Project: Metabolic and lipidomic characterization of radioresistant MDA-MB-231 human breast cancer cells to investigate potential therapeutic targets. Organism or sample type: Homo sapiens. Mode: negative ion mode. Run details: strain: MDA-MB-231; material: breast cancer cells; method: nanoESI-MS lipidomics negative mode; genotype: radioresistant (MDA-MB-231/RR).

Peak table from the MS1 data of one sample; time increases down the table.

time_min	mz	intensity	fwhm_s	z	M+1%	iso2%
0.30	592.3	4.0e3	1	-	-	-
0.30	593.5	3.7e3	2	-	-	-
0.30	750.5	4.1e3	5	-	-	-
0.30	774.4	3.8e3	10	-	-	-
0.30	623.9	3.4e3	3	-	-	-
0.30	1086.4	3.3e3	1	1	72	-
0.30	1039.8	3.1e3	6	-	-	-
0.30	624.2	3.1e3	8	-	-	-
0.30	837.6	2.8e3	3	-	-	-
0.30	578.1	6.9e3	8	-	-	-
0.30	566.9	4.7e3	7	-	-	-
0.30	604.8	3.2e3	11	-	-	-
0.30	1042.6	3.0e3	8	-	-	-
0.30	618.1	3.0e3	7	-	-	-
0.30	550.0	4.8e3	10	-	-	-
0.30	1038.0	3.0e3	11	-	-	-
0.30	599.3	2.9e3	4	-	-	-
0.31	558.0	4.2e3	4	-	-	-
0.31	577.1	3.9e3	3	-	-	-
0.31	599.9	3.8e3	22	-	-	-
0.31	534.4	3.7e3	1	-	-	-
0.31	832.9	3.1e3	6	-	-	-
0.31	864.6	2.8e3	5	1	65	-
0.31	792.6	2.7e3	2	-	-	-
0.31	597.3	3.9e3	5	-	-	-
0.31	556.5	3.9e3	3	-	-	-
0.31	835.5	3.9e3	6	-	-	-
0.31	1042.5	3.6e3	3	-	-	-
0.31	1067.7	3.6e3	6	-	-	-
0.31	816.4	3.3e3	5	-	-	-
0.31	744.6	2.9e3	8	-	-	-
0.31	580.2	5.7e3	8	-	-	-
0.31	560.0	5.1e3	4	-	-	-
0.31	596.4	4.9e3	1	-	-	-
0.31	511.4	4.6e3	1	-	-	-
0.31	579.0	4.3e3	4	-	-	-
0.31	810.4	4.1e3	6	-	-	-
0.31	550.5	3.4e3	2	-	-	-
0.31	604.9	2.9e3	8	-	-	-
0.31	1027.7	2.7e3	1	1	93	-
